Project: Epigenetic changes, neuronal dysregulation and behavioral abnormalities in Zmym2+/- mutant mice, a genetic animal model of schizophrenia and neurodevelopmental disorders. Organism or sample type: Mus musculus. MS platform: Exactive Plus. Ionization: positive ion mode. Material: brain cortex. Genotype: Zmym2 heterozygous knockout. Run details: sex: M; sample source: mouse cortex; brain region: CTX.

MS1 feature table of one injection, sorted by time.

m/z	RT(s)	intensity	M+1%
755.697	672	2.1e5	-
604.604	672	1.7e5	-
659.596	672	1.7e5	51
572.547	672	8.5e4	-
775.624	672	7.9e4	-
885.676	673	1.0e5	74
896.751	673	6.8e5	62
754.693	673	3.5e5	-
571.544	673	2.4e5	-
549.562	673	1.8e5	-
587.518	673	7.8e4	-
566.589	673	4.2e5	46
759.649	673	2.1e5	49
875.696	673	1.6e5	-
769.712	673	7.8e4	-
330.337	673	5.1e5	22
870.741	673	2.1e5	-
876.699	674	9.0e4	-
871.744	675	1.4e5	-
891.670	675	7.5e4	-
1078.822	676	1.9e5	58
761.589	676	9.0e4	-
592.604	677	3.0e5	-
554.588	677	1.9e5	39
559.544	677	1.6e5	39
670.636	677	1.4e5	49
597.560	677	1.3e5	-
804.709	677	8.8e4	56
809.665	677	7.5e4	-
360.324	677	2.1e5	-
370.295	678	1.1e5	-
1030.823	678	3.7e5	73
814.641	678	9.0e4	-
792.709	679	5.0e5	54
797.665	679	3.6e5	50
813.635	679	1.2e5	-
546.401	679	1.1e5	-
780.709	680	6.0e5	52
442.302	680	3.1e5	-
1054.822	680	2.3e5	75
785.665	681	3.7e5	61
721.576	681	1.2e5	-
258.280	681	8.0e4	-
668.657	681	1.8e5	-
801.638	681	1.5e5	63
716.621	681	1.3e5	45
444.406	681	7.0e4	-
730.638	681	7.1e4	-
414.322	681	1.5e5	-
458.349	682	1.8e5	28
669.660	682	8.8e4	-
302.306	682	1.4e5	-
673.611	682	1.0e5	-
343.285	682	8.2e4	-
590.428	682	7.0e4	-
773.664	683	5.7e5	51
789.640	683	2.4e5	47
1056.836	684	1.3e5	61
684.652	684	8.9e4	-
502.375	685	1.3e5	-
580.604	685	5.0e5	44
585.559	685	2.4e5	46
601.534	685	8.9e4	45
793.356	685	7.8e4	-
868.738	686	7.8e4	60
819.728	686	1.5e5	-
379.321	686	7.0e4	-
563.577	686	1.7e5	-
823.680	687	1.8e5	58
568.604	687	1.1e5	-
236.084	687	7.4e4	-
839.653	687	7.0e4	67
1006.822	687	2.9e5	63
818.725	687	2.6e5	-
806.725	688	5.0e5	60
811.680	688	3.6e5	47
903.728	688	1.2e5	-
899.775	688	9.0e4	-
621.639	688	7.5e4	-
606.620	688	6.6e5	45
611.575	688	3.0e5	41
827.654	688	1.2e5	61
627.550	688	9.2e4	-
573.559	688	9.2e4	48
620.635	689	1.8e5	-
898.772	689	1.7e5	-
589.593	689	1.3e5	41
973.727	689	4.5e5	67
982.788	689	1.5e5	69
628.552	689	8.2e4	-
870.754	689	7.2e4	-
968.772	689	6.6e5	71
989.702	689	2.1e5	65
272.295	690	1.6e5	-
815.654	690	2.9e5	56
801.687	691	1.3e5	-
608.672	691	8.7e4	63
451.362	691	3.0e5	-
803.654	691	2.2e5	60
787.680	692	6.0e5	50
682.672	692	2.3e5	56
894.756	692	1.6e5	57
457.272	692	2.3e5	-
899.711	692	1.1e5	71
249.185	692	7.0e4	-
421.322	692	1.5e5	-
1032.838	692	2.7e5	66
429.241	693	1.5e5	-
687.627	693	1.4e5	-
632.635	694	7.5e4	-
949.727	694	2.8e5	69
958.788	694	1.0e5	65
944.772	695	4.7e5	64
965.701	695	1.3e5	80
994.788	695	7.3e4	80
901.726	695	1.0e5	61
896.771	695	1.8e5	67
339.346	695	2.0e5	-
577.593	695	1.2e5	-
837.696	695	1.2e5	65
594.620	696	3.5e5	42
832.740	696	1.7e5	62
599.575	696	1.7e5	42
920.772	696	1.5e5	66
300.290	696	8.1e4	-
735.547	697	7.8e4	-
714.619	697	2.1e5	62
719.574	697	2.0e5	54
1058.853	697	1.3e5	74
728.635	698	1.0e5	62
825.696	698	6.7e5	54
841.669	698	2.5e5	61
813.695	699	6.7e5	-
829.669	699	2.8e5	51
925.727	699	9.6e4	-
620.635	699	1.8e5	40
975.742	700	8.8e4	58
814.699	700	3.7e5	30
582.619	700	1.5e5	45
970.787	700	1.4e5	75
243.942	700	1.1e5	-
587.575	700	8.2e4	55
810.754	701	5.9e5	-
817.670	702	3.8e5	57
701.642	702	1.3e5	52
947.790	702	1.2e5	-
696.688	702	2.7e5	43
812.762	702	8.9e4	-
951.742	702	8.0e4	74
946.787	702	1.3e5	-
901.652	703	2.6e5	74
867.684	703	8.2e4	-
863.692	704	4.2e5	63
873.775	704	2.3e5	-
851.711	704	2.1e5	62
847.759	704	2.1e5	-
619.546	704	1.2e5	44
868.689	704	7.3e4	-
917.701	704	4.7e5	71
910.787	704	4.2e5	69
846.756	704	3.8e5	-
695.575	706	5.1e5	65
839.711	706	3.8e5	58
690.619	706	5.8e5	51
704.635	706	2.4e5	58
711.548	706	2.0e5	53
855.684	706	1.7e5	56
668.349	706	1.2e5	-
608.635	707	4.7e5	-
613.590	708	2.1e5	45
591.608	708	1.7e5	50
996.803	708	1.4e5	70
1001.758	708	8.0e4	85
629.565	708	7.7e4	-
609.639	708	2.1e5	-
845.689	708	8.9e4	-
641.607	708	8.1e4	-
837.775	709	3.0e5	-
899.790	709	2.7e5	-
661.533	709	1.1e5	47
645.559	709	4.5e5	43
843.685	709	3.7e5	58
640.605	709	2.0e5	-
904.745	709	1.6e5	31
654.619	709	1.4e5	47
858.642	709	7.4e4	57
920.720	709	7.1e4	-
872.772	709	5.3e5	65
943.716	709	3.7e5	73
936.803	709	3.7e5	69
877.727	709	3.4e5	61
893.701	710	1.2e5	47
635.654	710	1.0e5	-
832.689	710	1.5e5	-
886.788	710	1.1e5	80
639.606	710	7.4e4	-
634.651	710	1.8e5	-
596.635	710	1.0e5	-
815.711	711	7.1e5	53
831.685	711	2.6e5	-
